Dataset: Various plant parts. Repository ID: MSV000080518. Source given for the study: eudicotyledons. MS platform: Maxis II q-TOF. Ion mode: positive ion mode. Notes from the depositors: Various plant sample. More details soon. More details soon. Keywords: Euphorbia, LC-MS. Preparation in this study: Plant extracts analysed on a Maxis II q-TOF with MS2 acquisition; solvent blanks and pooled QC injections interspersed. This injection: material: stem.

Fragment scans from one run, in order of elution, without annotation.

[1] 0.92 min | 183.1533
mz,INTENSITY
72.0806,39
85.0640,3
156.1391,100
157.1430,10
183.1496,39

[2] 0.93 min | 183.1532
mz,INTENSITY
72.0806,37
156.1390,100
157.1417,7
183.1495,44

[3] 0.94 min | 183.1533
mz,INTENSITY
72.0806,39
85.0638,4
156.1389,100
157.1422,8
183.1499,42

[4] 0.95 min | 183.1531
mz,INTENSITY
72.0806,39
85.0652,4
156.1390,100
157.1414,9
183.1491,41

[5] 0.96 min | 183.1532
mz,INTENSITY
72.0807,41
85.0646,4
156.1390,100
157.1422,8
183.1498,42

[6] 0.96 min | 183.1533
mz,INTENSITY
72.0805,41
85.0646,5
156.1391,100
157.1414,7
183.1499,46

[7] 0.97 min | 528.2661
mz,INTENSITY
105.0329,22
225.1272,34
226.1331,9
251.1415,6
265.1587,21
283.1683,36
293.1539,76
294.1578,16
311.1633,95
312.1689,22
433.1974,21
434.2011,7
493.2188,100
494.2245,33

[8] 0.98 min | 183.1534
mz,INTENSITY
72.0801,41
156.1385,100
157.1419,7
183.1496,36

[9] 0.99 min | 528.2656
mz,INTENSITY
105.0330,25
225.1279,27
265.1587,19
275.1434,6
283.1681,28
293.1529,74
294.1577,18
311.1644,100
312.1665,23
433.1994,24
434.2039,9
493.2197,81
494.2227,29
495.2252,7

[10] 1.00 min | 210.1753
mz,INTENSITY
100.0968,52
100.1094,48
105.0689,22
133.1007,34
138.1260,40
149.1317,23
152.1233,22
165.0927,31
165.1384,38
175.0968,24
175.1487,100
184.1746,35
193.0850,97
193.1607,50

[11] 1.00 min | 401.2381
mz,INTENSITY
225.1287,4
239.1044,3
239.1775,4
253.1576,3
265.1583,5
267.1734,14
277.1591,8
285.1838,5
295.1686,100
296.1742,21
297.1790,4
313.1802,27
314.1790,4

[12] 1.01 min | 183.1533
mz,INTENSITY
72.0806,40
85.0640,4
156.1391,100
157.1418,8

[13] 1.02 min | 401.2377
mz,INTENSITY
253.1604,3
265.1577,6
267.1748,13
277.1579,5
285.1858,5
295.1690,100
296.1714,23
313.1795,21
314.1854,4

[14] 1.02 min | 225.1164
mz,INTENSITY
97.0666,3
127.8615,3
147.0818,4
155.0939,3
175.0820,5
179.1053,13
183.1020,9
192.0777,9
195.1031,6
198.1442,5
207.1017,100
208.1096,14
208.1608,4
210.0862,6

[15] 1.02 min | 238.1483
mz,INTENSITY
109.0648,3
123.0841,1
159.1198,2
163.0762,2
178.1231,45
179.1236,4
238.1443,100

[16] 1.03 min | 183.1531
mz,INTENSITY
72.0805,46
85.0642,4
156.1390,100
157.1429,8
183.1496,40

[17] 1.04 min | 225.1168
mz,INTENSITY
82.0638,4
149.0260,4
176.0795,5
179.1044,8
183.1147,4
189.0909,4
192.0752,10
195.0665,5
195.1006,9
207.1035,100
207.1543,4
208.1053,21
209.1454,6
210.0869,6

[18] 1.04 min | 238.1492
mz,INTENSITY
102.0468,3
109.0654,8
163.0786,3
178.1234,100
179.1264,17
193.1072,3
203.1745,4
221.1528,5

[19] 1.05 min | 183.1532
mz,INTENSITY
72.0807,44
85.0640,4
156.1390,100
157.1404,9
183.1497,37

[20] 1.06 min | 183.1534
mz,INTENSITY
72.0807,34
85.0646,5
156.1390,100
157.1420,9
183.1500,40

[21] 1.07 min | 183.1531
mz,INTENSITY
72.0806,44
85.0632,4
156.1390,100
157.1424,11
183.1494,43

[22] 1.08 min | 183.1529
mz,INTENSITY
72.0808,49
85.0650,5
156.1386,100
157.1416,9
183.1500,41

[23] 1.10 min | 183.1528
mz,INTENSITY
72.0807,46
85.0656,3
137.1330,5
156.1391,100
157.1420,7
183.1496,34

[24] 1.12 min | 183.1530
mz,INTENSITY
72.0805,42
85.0636,4
137.1341,4
156.1393,100
157.1428,7
183.1497,40

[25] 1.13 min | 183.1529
mz,INTENSITY
72.0807,50
137.1324,3
156.1387,100
157.1413,9
183.1492,48

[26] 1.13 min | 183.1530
mz,INTENSITY
72.0808,43
137.1328,4
156.1392,100
157.1399,7
183.1495,48

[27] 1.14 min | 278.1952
mz,INTENSITY
84.0797,7
91.0537,19
105.0689,34
117.0700,34
129.0706,4
141.0704,4
155.0869,10
178.0788,3
179.0868,6
191.0843,21
205.1012,7
218.1126,7
233.1322,100
234.1346,14

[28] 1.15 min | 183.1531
mz,INTENSITY
72.0801,43
85.0638,4
137.1326,3
156.1386,100
157.1424,11
183.1498,45

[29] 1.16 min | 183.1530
mz,INTENSITY
72.0805,47
137.1329,3
141.9578,4
156.1388,100
157.1423,9
183.1493,41

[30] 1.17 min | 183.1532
mz,INTENSITY
72.0809,50
85.0659,4
137.1311,4
156.1386,100
157.1420,8
183.1492,49
